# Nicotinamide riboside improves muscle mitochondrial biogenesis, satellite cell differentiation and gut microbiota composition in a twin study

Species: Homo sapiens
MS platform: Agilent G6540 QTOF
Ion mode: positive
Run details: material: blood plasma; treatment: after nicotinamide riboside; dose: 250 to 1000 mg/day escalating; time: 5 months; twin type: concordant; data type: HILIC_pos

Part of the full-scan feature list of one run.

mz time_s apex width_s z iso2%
331.093 378 1.6e3 3 - -
492.125 378 1.4e3 2 1 -
540.232 378 7.6e2 2 - -
223.153 378 6.8e2 6 - -
640.072 378 5.5e2 2 - -
316.322 378 5.0e2 18 - -
199.130 378 4.9e2 12 - -
342.062 379 1.8e3 3 - -
477.161 379 1.7e3 2 - -
152.032 379 1.5e3 2 - -
369.046 379 1.3e3 4 - -
151.048 379 1.3e3 2 - -
514.107 379 1.2e3 2 - -
337.109 379 1.1e3 5 - -
416.148 379 7.6e2 6 - -
499.142 379 6.6e2 4 - -
578.099 379 6.2e2 2 - -
537.099 379 6.0e2 2 - -
196.144 379 5.6e2 13 - -
643.271 379 5.2e2 5 - -
432.119 379 4.7e2 6 - -
371.046 379 4.1e2 2 - -
359.091 379 1.7e3 4 - -
809.522 379 1.0e3 4 1 -
309.985 379 8.4e2 6 - -
439.382 379 7.5e2 34 - -
162.113 379 6.6e2 40 - -
129.065 379 5.2e2 4 - -
184.144 380 2.0e3 8 - -
105.954 380 1.2e3 12 - -
237.233 380 6.6e2 15 - -
208.134 380 6.3e2 20 - -
428.384 380 4.5e2 16 - -
170.129 381 4.3e2 12 - -
139.050 381 4.1e2 15 - -
132.076 381 1.1e3 6 - -
152.117 381 4.3e2 23 - -
408.367 382 1.4e3 24 - -
203.064 382 3.9e2 12 - -
104.071 382 1.6e3 38 - -
173.090 382 6.5e2 4 - -
272.231 382 4.8e2 18 - -
469.393 384 4.7e2 7 - -
225.131 384 7.2e2 24 - -
600.468 384 6.9e2 27 - -
493.084 384 4.7e2 8 - -
824.072 385 2.0e3 2 1 -
478.062 385 1.8e3 3 - -
500.044 385 8.2e2 2 - -
1082.996 385 7.5e2 9 - -
497.423 385 3.9e2 9 - -
87.055 386 1.9e3 3 - -
1059.009 386 1.4e3 6 - -
1036.029 386 1.4e3 6 - -
537.535 386 9.6e2 39 - -
527.432 386 8.4e2 9 - -
823.062 386 7.4e2 3 - -
344.013 386 7.0e2 7 - -
276.197 386 6.9e2 10 - -
1060.517 386 6.0e2 3 - -
303.028 386 5.4e2 6 - -
257.221 386 4.5e2 8 - -
1076.983 386 4.2e2 5 - -
1384.037 386 1.8e3 5 1 35
1383.032 386 1.3e3 4 - -
1406.019 386 1.2e3 6 1 -
132.067 386 8.0e2 4 - -
1091.949 386 7.6e2 5 - -
150.076 386 7.5e2 4 - -
142.097 386 6.1e2 24 - -
369.999 386 5.2e2 6 - -
331.056 386 4.6e2 6 - -
876.015 386 4.2e2 5 2 -
1381.030 386 4.0e2 4 - -
157.134 386 3.7e2 10 - -
345.022 387 2.0e3 7 - -
1436.952 387 1.2e3 4 1 99
1092.955 387 1.1e3 5 1 -
146.080 387 7.2e2 6 - -
1058.011 387 6.4e2 7 - -
196.122 387 6.3e2 3 - -
157.060 387 6.0e2 9 - -
1035.024 387 5.5e2 5 - -
703.512 387 4.6e2 5 - -
1232.512 387 4.5e2 5 2 -
690.024 387 1.1e3 6 - -
114.055 387 6.5e2 7 - -
239.146 387 5.6e2 5 - -
1434.959 387 5.4e2 6 - -
468.091 387 5.2e2 10 - -
1421.987 387 4.4e2 4 1 -
72.080 387 4.0e2 6 - -
311.186 387 4.0e2 7 - -
1089.942 387 3.8e2 4 - -
487.947 388 1.4e3 11 - -
1404.013 388 7.3e2 6 1 -
787.951 388 7.1e2 7 - -
1081.992 388 6.5e2 7 - -
639.104 388 4.4e2 6 - -
516.101 389 7.0e2 4 - -
428.337 389 6.7e2 9 - -
302.019 389 6.6e2 8 - -
367.001 389 4.8e2 16 - -
712.006 389 4.3e2 9 - -
391.340 389 4.2e2 14 - -
1103.971 389 4.0e2 10 1 -
746.950 389 3.9e2 6 - -
887.011 389 3.8e2 5 - -
735.983 389 1.1e3 11 - -
382.990 389 6.1e2 9 - -
809.931 389 5.5e2 9 - -
1080.988 389 5.5e2 8 - -
808.925 389 3.7e2 4 - -
736.989 390 9.5e2 11 - -
381.986 390 6.9e2 13 - -
786.958 390 5.2e2 6 - -
230.174 390 4.7e2 4 - -
730.978 390 4.6e2 7 - -
273.041 390 4.3e2 4 - -
367.992 390 1.9e3 15 - -
713.001 390 9.0e2 7 - -
389.973 390 6.7e2 15 - -
125.071 390 5.1e2 3 - -
251.154 390 4.2e2 5 - -
717.012 390 3.7e2 7 - -
390.980 391 1.0e3 5 - -
384.971 391 4.4e2 6 - -
384.347 392 1.0e3 18 - -
199.132 392 6.8e2 5 - -
70.065 392 9.1e2 5 - -
288.156 392 9.1e2 3 - -
493.064 392 8.9e2 4 - -
116.071 392 8.2e2 4 - -
543.086 392 8.0e2 2 - -
867.115 392 6.5e2 4 - -
115.086 392 5.8e2 6 - -
84.045 392 5.5e2 3 - -
162.125 392 5.3e2 18 - -
251.185 392 4.8e2 12 - -
133.097 392 4.1e2 4 - -
521.106 393 1.8e3 2 - -
544.094 393 1.8e3 2 - -
113.071 393 1.3e3 3 - -
566.075 393 1.1e3 2 - -
102.055 393 1.0e3 4 - -
494.071 393 1.0e3 3 - -
868.122 393 8.0e2 2 - -
889.094 393 7.1e2 2 - -
229.197 393 6.6e2 29 - -
220.068 393 6.4e2 2 - -
158.091 393 6.4e2 4 - -
336.319 393 6.1e2 14 - -
166.087 393 4.3e2 8 - -
217.155 393 8.3e2 2 - -
227.174 393 8.0e2 24 - -
266.222 393 5.2e2 15 - -
243.206 393 3.8e2 4 - -
208.134 394 4.7e2 19 - -
164.092 395 1.6e3 4 - -
196.059 395 7.5e2 4 - -
223.988 395 6.4e2 13 - -
227.172 395 5.4e2 4 - -
488.952 395 5.3e2 8 - -
469.390 395 4.9e2 6 - -
365.104 396 7.9e2 7 - -
584.473 396 6.9e2 18 - -
428.339 396 5.4e2 13 - -
133.076 396 4.9e2 8 - -
114.065 396 4.7e2 10 - -
483.409 397 7.1e2 15 - -
369.998 397 5.8e2 11 - -
453.397 397 5.0e2 21 - -
628.500 397 4.4e2 33 - -
333.299 397 3.9e2 16 - -
149.023 397 5.6e2 5 - -
276.198 397 5.4e2 5 - -
203.063 397 4.4e2 7 - -
358.096 397 4.1e2 2 - -
226.160 398 7.7e2 19 - -
565.565 398 6.4e2 8 - -
196.125 398 3.8e2 6 - -
425.368 398 3.7e2 7 - -
141.959 399 6.6e2 10 - -
237.232 399 4.8e2 35 - -
157.134 399 4.3e2 12 - -
145.985 400 6.5e2 28 - -
123.055 400 4.0e2 4 - -
513.415 400 4.0e2 5 - -
133.061 400 5.0e2 4 - -
185.128 400 3.7e2 10 - -
383.399 401 1.4e3 19 - -
182.986 401 6.1e2 2 - -
195.185 401 5.6e2 18 - -
272.233 401 4.4e2 21 - -
322.288 402 5.6e2 10 - -
139.050 402 3.8e2 17 - -
158.963 403 4.4e2 7 - -
675.672 403 4.9e2 30 - -
203.063 403 4.7e2 4 - -
333.298 403 4.4e2 6 - -
563.092 404 9.6e2 4 - -
261.046 404 6.3e2 3 - -
239.065 404 1.7e3 2 - -
189.087 404 1.0e3 4 - -
584.066 404 5.2e2 4 - -
469.393 404 5.1e2 13 - -
607.056 404 5.1e2 3 - -
152.117 405 6.8e2 24 - -
395.356 405 6.1e2 30 - -
428.387 405 4.0e2 4 - -
394.163 406 8.3e2 5 - -
322.284 406 5.4e2 15 - -
336.323 406 5.2e2 4 - -
285.298 407 5.0e2 9 - -
538.538 408 4.5e2 16 - -
180.087 408 3.8e2 6 - -
203.065 408 5.7e2 4 - -
148.061 408 5.1e2 7 - -
437.341 408 4.1e2 4 - -
223.989 409 6.9e2 11 - -
336.318 409 6.6e2 6 - -
419.996 409 5.0e2 17 - -
394.167 409 7.3e2 10 - -
513.417 409 4.1e2 7 - -
189.134 410 5.4e2 3 - -
363.311 410 4.2e2 27 - -
205.082 411 8.3e2 7 - -
122.054 411 7.8e2 7 - -
229.199 411 5.4e2 30 - -
289.293 411 5.0e2 10 - -
358.367 411 4.5e2 4 - -
242.222 411 4.4e2 15 - -
256.175 411 4.3e2 4 - -
156.113 411 3.9e2 7 - -
276.196 411 9.3e2 9 - -
483.407 411 7.9e2 7 - -
325.201 411 4.9e2 15 - -
133.076 411 4.5e2 5 - -
172.956 411 3.9e2 12 - -
145.076 412 5.6e2 31 - -
708.507 412 5.6e2 19 - -
125.986 412 4.9e2 9 - -
308.093 412 4.5e2 3 - -
266.225 412 4.3e2 9 - -
527.434 412 4.2e2 12 - -
308.295 412 9.3e2 20 - -
244.191 412 8.3e2 21 - -
109.076 412 7.9e2 13 - -
145.985 413 5.0e2 10 - -
428.383 413 4.4e2 21 - -
497.424 413 4.4e2 15 - -
425.368 413 4.3e2 15 - -
157.061 413 4.2e2 4 - -
452.395 414 1.3e3 36 - -
336.323 414 9.6e2 4 - -
227.172 414 8.2e2 7 - -
167.013 414 6.7e2 17 - -
137.070 414 4.6e2 9 - -
123.055 414 4.6e2 5 - -
557.438 414 4.0e2 9 - -
64.016 415 1.1e3 10 - -
134.046 416 8.0e2 2 - -
428.337 416 5.6e2 23 - -
413.264 416 5.6e2 15 - -
665.458 416 3.7e2 5 - -
184.107 417 7.8e2 5 - -
584.474 417 5.5e2 6 - -
210.161 417 3.8e2 5 - -
165.111 418 5.7e2 9 - -
469.395 418 3.9e2 6 - -
200.041 419 1.6e3 6 - -
373.068 419 9.5e2 4 - -
502.085 419 6.2e2 6 1 -
195.185 419 5.1e2 10 - -
259.025 419 4.8e2 7 - -
707.491 419 4.6e2 19 - -
365.065 419 1.1e3 4 - -
217.999 419 8.8e2 4 - -
256.002 419 5.0e2 4 - -
679.511 419 3.8e2 39 - -
523.060 419 3.8e2 4 - -
378.319 419 3.7e2 5 - -
139.049 419 3.7e2 14 - -
148.110 420 4.2e2 5 - -
675.677 420 4.7e2 13 - -
524.067 420 4.6e2 4 - -
130.086 420 3.7e2 6 - -
111.055 421 7.2e2 7 - -
208.135 422 6.3e2 6 - -
394.162 422 5.9e2 9 - -
226.159 423 7.0e2 23 - -
239.080 423 4.3e2 10 - -
114.054 423 5.2e2 3 - -
157.134 423 4.5e2 20 - -
126.104 424 8.9e2 4 - -
225.132 424 5.5e2 9 - -
453.398 425 3.8e2 2 - -
436.342 425 1.2e3 14 - -
435.321 425 1.1e3 9 - -
124.039 425 4.8e2 8 - -
556.442 426 8.2e2 16 - -
208.132 426 5.6e2 4 - -
199.133 426 5.1e2 8 - -
354.335 426 4.5e2 7 - -
600.474 426 4.3e2 6 - -
172.956 426 3.7e2 10 - -
184.986 426 1.1e3 11 - -
251.184 426 4.2e2 16 - -
158.963 426 3.8e2 10 - -
513.419 427 3.9e2 13 - -
266.223 428 4.5e2 6 - -
349.230 428 1.4e3 2 - -
239.147 428 4.9e2 13 - -
197.101 429 2.0e3 4 - -
116.071 429 1.2e3 3 - -
227.171 429 6.3e2 5 - -
243.287 429 6.3e2 13 - -
229.199 430 5.6e2 24 - -
143.958 430 3.9e2 6 - -
182.985 430 1.0e3 15 - -
377.326 430 7.2e2 4 - -
195.185 430 5.5e2 17 - -
267.014 430 4.9e2 3 - -
428.387 430 3.9e2 4 - -
358.366 430 3.9e2 5 - -
435.322 431 9.3e2 18 - -
149.023 431 7.6e2 4 - -
174.955 431 4.9e2 6 - -
322.287 431 5.5e2 11 - -
571.459 431 5.4e2 17 - -
186.980 431 5.3e2 14 - -
156.113 431 4.5e2 9 - -
176.952 431 3.7e2 6 - -
157.170 432 5.5e2 4 - -
565.567 432 4.3e2 12 - -
384.406 433 4.3e2 7 - -
385.351 433 4.0e2 12 - -
394.165 433 8.1e2 9 - -
538.538 433 4.4e2 17 - -
325.200 433 4.4e2 12 - -
199.128 433 4.4e2 4 - -
227.175 434 6.8e2 13 - -
384.401 434 4.6e2 27 - -
333.299 434 3.9e2 10 - -
244.263 434 4.3e2 6 - -
147.075 436 5.3e2 6 - -
111.055 436 4.5e2 10 - -
165.112 436 4.4e2 37 - -
340.355 436 5.0e2 6 - -
437.344 436 5.0e2 10 - -
169.096 437 5.7e2 4 - -
166.122 437 4.8e2 7 - -
84.081 437 1.5e3 2 - -
129.102 437 1.3e3 3 - -
349.138 437 7.8e2 2 - -
347.138 438 1.2e3 2 - -
272.233 438 6.1e2 16 - -
191.077 438 5.3e2 2 - -
152.118 439 9.9e2 9 - -
527.432 439 8.1e2 5 - -
137.071 439 5.1e2 17 - -
242.223 439 4.6e2 9 - -
199.136 439 4.5e2 5 - -
311.314 439 3.8e2 4 - -
146.078 439 4.8e2 7 - -
255.155 439 4.5e2 5 - -
377.326 440 4.8e2 9 - -
199.131 441 7.2e2 7 - -
336.316 441 5.4e2 5 - -
182.985 441 2.1e3 15 - -
115.087 441 1.8e3 3 - -
141.959 441 1.6e3 11 - -
172.957 441 7.7e2 15 - -
157.170 441 6.7e2 9 - -
413.266 441 5.7e2 20 - -
239.148 442 3.7e2 3 - -
64.016 442 1.2e3 18 - -
308.297 442 7.9e2 5 - -
644.490 442 3.9e2 7 - -
378.326 442 3.6e2 4 - -
336.321 443 8.3e2 10 - -
208.133 443 6.8e2 11 - -
675.671 443 5.0e2 8 - -
453.396 444 4.2e2 19 - -
322.283 444 4.5e2 8 - -
123.055 444 4.4e2 6 - -
210.158 444 4.3e2 14 - -
125.986 445 6.2e2 6 - -
311.310 445 4.3e2 5 - -
565.563 445 4.2e2 4 - -
174.954 445 5.8e2 12 - -
225.131 445 5.7e2 15 - -
316.322 445 4.5e2 4 - -
325.206 445 4.1e2 5 - -
316.319 446 5.8e2 5 - -
439.382 446 5.8e2 15 - -
312.324 446 5.1e2 9 - -
351.327 446 3.7e2 13 - -
209.945 447 4.2e2 5 - -
363.309 447 4.0e2 4 - -
